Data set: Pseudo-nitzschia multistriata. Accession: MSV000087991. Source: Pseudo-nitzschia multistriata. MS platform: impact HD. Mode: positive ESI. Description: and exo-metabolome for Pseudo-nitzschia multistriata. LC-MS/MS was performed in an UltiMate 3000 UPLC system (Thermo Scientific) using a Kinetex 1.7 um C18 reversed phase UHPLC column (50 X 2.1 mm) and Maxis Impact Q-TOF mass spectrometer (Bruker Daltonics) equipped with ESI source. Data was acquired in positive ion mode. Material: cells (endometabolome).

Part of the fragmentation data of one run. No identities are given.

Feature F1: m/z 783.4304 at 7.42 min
783.4336 100
122.0657 28
555.2143 27
781.4216 16
556.2233 9
495.2608 7
124.0546 6
551.3366 6
559.4336 5
552.3179 5

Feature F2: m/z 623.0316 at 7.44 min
540.0052 100
623.0324 100
477.9837 55
475.9904 26
558.0104 25
393.9622 22
413.9695 13
391.9666 13
478.9878 12
415.9619 11

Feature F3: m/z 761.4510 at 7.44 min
535.4312 100
536.4355 39
761.4529 17
184.0519 14
285.2269 9
325.2201 8
537.4376 6
577.4532 5
102.0930 4
759.4131 4

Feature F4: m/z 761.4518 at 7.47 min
535.4297 100
536.4352 32
325.2216 15
761.4604 14
551.2436 12
607.3913 7
230.9778 6
184.0524 6
537.4316 6
549.2227 4

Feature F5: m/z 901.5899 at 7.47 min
591.2589 100
592.2634 65
623.2871 47
870.5641 25
901.5882 25
563.2620 25
624.2838 19
622.2861 18
871.5677 14
531.2353 13

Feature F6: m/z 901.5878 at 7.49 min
591.2586 100
623.2872 49
592.2637 30
563.2690 27
901.5866 23
870.5644 20
624.2875 19
559.2331 15
531.2395 13
622.2816 11

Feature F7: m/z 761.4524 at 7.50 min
535.4313 100
536.4381 26
325.2231 16
551.2515 7
761.4497 7
537.4368 4
102.0955 4
248.9875 3
495.2620 3

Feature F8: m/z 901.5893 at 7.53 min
591.2574 100
623.2866 43
592.2602 31
563.2642 27
901.5899 25
624.2932 21
531.2371 17
870.5730 12
593.2672 11
564.2716 11

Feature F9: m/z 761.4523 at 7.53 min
535.4294 100
536.4330 30
325.2238 20
551.2492 14
761.4528 9
495.2555 7
537.4420 6
102.0935 5
326.2250 4
184.0473 4

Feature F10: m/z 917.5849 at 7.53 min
917.5856 100
639.2819 83
579.2572 67
640.2847 39
580.2623 25
565.2404 18
857.5574 17
858.5684 13
566.2437 13
607.2615 12

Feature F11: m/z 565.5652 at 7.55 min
282.2642 100
310.2966 98
311.3016 24
327.3244 22
283.2657 21
309.3137 19
299.2898 17
281.2802 17
328.3301 8
565.5693 5

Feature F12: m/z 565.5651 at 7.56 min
282.2643 100
310.2979 100
311.3022 24
327.3242 20
281.2787 17
283.2689 17
309.3123 16
299.2913 16
328.3285 7

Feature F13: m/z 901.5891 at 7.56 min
591.2580 100
623.2853 52
592.2626 43
901.5862 29
870.5656 23
563.2645 23
624.2947 17
622.2794 13
531.2360 13
559.2354 12

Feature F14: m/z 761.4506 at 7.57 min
535.4301 100
536.4333 36
761.4507 21
325.2187 12
537.4396 11
551.2410 8
184.0482 7
285.2256 6
102.0937 4
577.4495 4

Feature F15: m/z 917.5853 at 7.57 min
639.2872 100
917.5848 83
640.2855 56
579.2607 52
625.2177 28
565.2363 24
607.2615 15
580.2675 14
503.2462 12
566.2460 12

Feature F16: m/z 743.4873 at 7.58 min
194.9790 100
495.2563 22
552.3281 13
549.4835 12
607.3825 11
551.3228 10
571.4696 10
80.0108 10
741.4729 9
743.4906 8

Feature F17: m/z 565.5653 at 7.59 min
282.2645 100
310.2980 98
311.3012 24
283.2679 23
327.3256 17
299.2914 15
281.2801 12
309.3121 12
565.5737 5
300.2952 4

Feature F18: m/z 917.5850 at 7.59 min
639.2837 100
917.5879 94
640.2858 66
579.2607 50
580.2665 43
565.2458 35
607.2581 24
625.2158 23
641.2897 19
581.2618 16

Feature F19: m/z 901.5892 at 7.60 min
607.2548 100
591.2587 99
625.2689 54
592.2679 53
623.2869 52
608.2551 36
589.2465 25
624.2789 24
563.2613 21
901.5891 20

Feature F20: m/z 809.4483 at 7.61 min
809.4478 100
807.4348 14
581.2449 11
585.4515 8
184.0449 8
582.2331 6
586.4498 6
551.3281 6
555.2164 6
198.9543 5

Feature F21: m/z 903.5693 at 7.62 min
607.2542 100
608.2563 39
625.2678 38
591.2634 35
589.2452 22
903.5735 14
624.2681 12
623.2903 12
592.2629 11
590.2458 11

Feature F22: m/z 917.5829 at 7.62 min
639.2841 100
917.5790 81
579.2605 53
640.2875 40
885.5622 38
580.2620 36
625.2243 33
607.2530 23
886.5640 18
643.2296 18

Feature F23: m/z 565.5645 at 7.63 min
310.2971 100
282.2646 92
281.2805 23
311.3034 22
299.2921 17
309.3113 16
283.2664 15
327.3223 11
123.0496 4
300.2944 4

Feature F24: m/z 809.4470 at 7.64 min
809.4501 100
555.2173 18
581.2323 18
585.4494 16
583.4347 10
807.4562 8
587.4560 8
556.2220 7
807.4220 7
184.0507 6

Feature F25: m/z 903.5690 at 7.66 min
607.2546 100
625.2638 61
608.2623 34
903.5742 16
626.2668 16
885.5530 15
547.2289 12
609.2570 11
589.2487 11
606.2396 9

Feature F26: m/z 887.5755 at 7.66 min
575.2635 100
576.2670 42
515.2401 34
516.2438 18
885.5558 8
869.5530 8
547.2609 8
611.2530 7
577.2648 7
593.2715 6

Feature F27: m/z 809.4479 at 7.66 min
809.4506 100
555.2149 15
807.4307 13
581.2397 12
184.0509 12
285.2299 5
311.2494 5
145.1060 4
198.9525 4
582.2211 4

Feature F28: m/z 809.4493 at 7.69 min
809.4482 100
807.4407 16
555.2181 12
586.4490 9
585.4465 9
581.2406 8
285.2261 7
587.4662 5
184.0489 5
113.0284 5

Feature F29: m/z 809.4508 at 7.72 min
809.4532 100
807.4326 17
581.2342 14
555.2188 13
587.4614 11
146.1269 5
585.4602 4
273.1633 4
556.2240 4

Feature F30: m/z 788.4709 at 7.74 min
561.4460 100
562.4527 53
551.3331 37
194.9800 31
124.0546 28
608.4030 19
495.2641 19
607.3898 17
663.4560 16
351.2404 14
